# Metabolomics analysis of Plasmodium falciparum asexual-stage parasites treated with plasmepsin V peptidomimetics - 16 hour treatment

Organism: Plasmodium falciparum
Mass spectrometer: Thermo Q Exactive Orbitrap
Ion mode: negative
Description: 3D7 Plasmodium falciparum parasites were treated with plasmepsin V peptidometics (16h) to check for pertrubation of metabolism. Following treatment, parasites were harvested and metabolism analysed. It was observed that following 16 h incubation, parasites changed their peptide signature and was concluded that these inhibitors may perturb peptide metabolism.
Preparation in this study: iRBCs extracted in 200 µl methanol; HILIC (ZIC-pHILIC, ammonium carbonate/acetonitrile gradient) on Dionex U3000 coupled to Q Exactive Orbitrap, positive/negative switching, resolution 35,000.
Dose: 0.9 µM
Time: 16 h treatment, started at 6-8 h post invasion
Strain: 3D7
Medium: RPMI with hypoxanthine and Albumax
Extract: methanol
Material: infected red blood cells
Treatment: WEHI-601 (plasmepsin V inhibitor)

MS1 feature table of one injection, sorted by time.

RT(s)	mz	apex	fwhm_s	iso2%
254	318.662	3.4e5	13	-
254	736.541	1.8e5	15	-
254	332.678	1.5e5	11	-
254	183.103	1.2e5	11	-
254	806.563	1.0e5	10	-
254	197.118	1.0e5	14	-
255	528.309	2.5e5	19	-
255	359.125	1.3e5	11	-
255	223.134	1.3e5	11	-
255	824.504	1.2e5	21	-
255	188.922	1.2e5	11	-
255	346.676	1.0e5	7	-
255	848.525	7.5e4	10	-
255	191.108	6.1e4	30	-
255	139.040	5.5e4	7	-
256	526.292	2.8e5	14	-
256	111.045	1.4e5	20	-
256	151.113	1.1e5	10	-
256	392.762	9.8e4	8	-
257	173.118	2.8e5	8	-
257	343.130	1.9e5	15	-
257	607.343	9.0e4	11	-
257	337.331	1.0e5	23	-
257	606.241	9.4e4	10	-
257	375.157	9.0e4	16	-
257	235.170	9.0e4	28	-
257	188.911	8.9e4	19	-
258	424.343	1.4e5	13	-
258	239.140	1.1e5	12	-
258	426.359	1.1e5	8	-
258	330.120	8.4e4	11	-
258	327.135	7.7e4	17	-
259	141.092	2.9e5	13	-
259	437.266	2.4e5	15	-
259	612.390	2.3e5	19	-
259	572.341	2.3e5	25	-
259	127.113	1.5e5	4	-
259	341.115	1.3e5	8	-
259	688.307	1.0e5	8	-
259	221.118	9.3e4	23	-
259	570.380	8.1e4	16	-
260	586.363	2.8e5	15	-
260	604.324	1.7e5	16	-
260	498.262	1.6e5	13	-
260	524.276	1.5e5	11	-
260	165.041	1.3e5	9	-
260	525.280	8.4e4	7	-
260	849.525	7.6e4	8	-
261	114.936	3.5e5	46	-
261	930.692	1.4e5	11	-
261	188.968	1.0e5	10	-
261	263.129	8.5e4	8	-
261	195.139	8.3e4	5	-
261	462.300	8.1e4	11	-
261	562.276	7.6e4	10	-
261	160.098	6.4e4	16	-
262	570.334	3.3e5	19	-
262	606.340	2.7e5	19	-
262	484.328	1.7e5	17	-
262	459.250	1.4e5	17	-
262	584.260	1.4e5	13	-
262	666.324	1.4e5	8	-
262	712.304	1.3e5	8	-
262	163.077	1.1e5	6	-
262	474.344	8.2e4	18	-
262	774.305	7.8e4	7	-
262	573.345	7.7e4	15	-
262	481.233	7.4e4	12	-
263	544.308	2.6e5	17	-
263	540.330	2.3e5	15	-
263	277.018	2.0e5	12	-
263	464.315	1.7e5	14	-
263	765.581	1.6e5	20	-
263	214.108	1.5e5	9	-
263	436.284	1.4e5	11	-
263	157.087	1.3e5	5	-
263	143.072	1.1e5	6	-
263	527.297	9.7e4	11	-
263	90.953	7.0e4	7	-
264	476.278	3.0e5	16	-
264	480.309	2.8e5	15	-
264	192.067	2.4e5	19	-
264	690.323	2.4e5	14	-
264	242.176	2.2e5	8	-
264	662.290	2.0e5	15	-
264	448.307	2.0e5	11	-
264	487.346	2.0e5	15	-
264	398.328	1.9e5	17	-
264	522.259	1.6e5	13	-
264	354.338	1.0e5	4	-
264	143.035	8.4e4	7	-
264	769.559	7.6e4	10	-
265	578.309	3.3e5	16	-
265	765.529	2.2e5	7	-
265	542.346	1.7e5	16	-
265	558.244	1.1e5	19	-
265	684.274	9.7e4	13	-
265	351.034	7.5e4	7	-
266	474.261	1.8e5	14	-
266	435.252	1.3e5	12	-
266	848.515	9.6e4	15	-
266	536.262	8.8e4	9	-
266	421.162	8.6e4	7	-
266	541.334	7.9e4	10	-
266	729.564	7.6e4	19	-
266	485.266	7.5e4	13	-
266	239.076	7.1e4	6	-
267	409.235	2.0e5	18	-
267	526.317	1.6e5	14	-
267	457.234	1.2e5	17	-
267	554.311	9.8e4	8	-
267	702.513	7.7e4	8	-
267	141.982	7.5e4	10	-
267	389.135	7.2e4	5	-
268	243.124	1.7e5	11	-
268	431.219	1.2e5	15	-
268	542.309	1.2e5	8	-
268	857.516	8.2e4	7	-
268	859.535	7.7e4	12	-
268	512.299	6.8e4	10	-
269	335.101	2.6e5	9	-
269	357.084	1.3e5	6	-
269	353.112	9.2e4	6	-
269	271.167	8.0e4	6	-
270	765.519	2.6e5	10	-
270	116.935	1.7e5	34	-
270	299.103	1.0e5	7	-
270	159.103	6.9e4	6	-
270	613.800	6.3e4	7	-
271	167.071	2.2e5	9	-
271	167.108	1.4e5	7	-
272	224.057	1.9e5	12	-
272	213.113	1.4e5	7	-
272	297.135	9.2e4	12	-
272	199.134	6.6e4	11	-
272	188.963	6.5e4	6	-
272	257.139	6.5e4	25	-
272	90.953	5.4e4	7	-
273	187.134	2.7e5	8	-
273	271.108	1.7e5	8	-
273	957.657	8.7e4	8	-
274	210.041	1.5e5	6	-
274	153.092	1.1e5	14	-
274	239.092	1.1e5	11	-
274	268.607	9.5e4	8	-
275	127.077	1.9e5	10	-
275	145.087	1.6e5	8	-
275	823.492	8.0e4	11	-
275	217.043	7.0e4	4	-
276	405.264	2.0e5	7	-
276	120.046	1.8e5	6	-
276	667.423	1.3e5	8	-
276	162.056	6.5e4	9	-
277	136.040	3.3e5	6	-
277	761.482	3.3e5	5	-
277	196.062	3.1e5	6	-
277	157.087	2.9e5	6	-
277	240.088	2.9e5	5	-
277	464.301	2.6e5	5	-
277	173.118	2.5e5	6	-
277	193.051	2.3e5	5	-
277	194.082	2.2e5	5	-
277	699.484	2.2e5	11	-
277	154.088	2.0e5	5	-
277	201.113	1.8e5	11	-
277	270.098	1.6e5	3	-
277	241.108	1.6e5	7	-
277	373.141	1.4e5	4	-
277	175.098	1.3e5	6	-
277	111.045	1.3e5	5	-
277	254.590	1.2e5	5	-
277	183.103	1.2e5	11	-
277	222.077	1.1e5	4	-
277	185.119	9.4e4	4	-
278	112.986	3.5e5	31	-
278	241.145	3.1e5	5	-
278	210.077	3.0e5	5	-
278	495.293	2.7e5	5	-
278	226.108	2.6e5	5	-
278	391.209	2.4e5	4	-
278	199.098	2.4e5	10	-
278	129.056	2.3e5	6	-
278	203.093	2.1e5	3	-
278	272.114	1.6e5	6	-
278	217.108	1.5e5	6	-
278	557.293	1.5e5	4	-
278	228.088	1.4e5	3	-
278	171.066	1.4e5	4	-
278	229.144	1.3e5	5	-
278	517.275	1.3e5	3	-
278	255.087	1.3e5	3	-
278	245.139	1.3e5	4	-
278	510.188	1.2e5	6	-
278	227.093	1.2e5	5	-
278	139.040	1.2e5	8	-
278	377.136	1.1e5	5	-
278	215.093	7.3e4	8	-
278	226.072	6.6e4	7	-
278	245.104	6.0e4	4	-
278	345.110	5.8e4	15	-
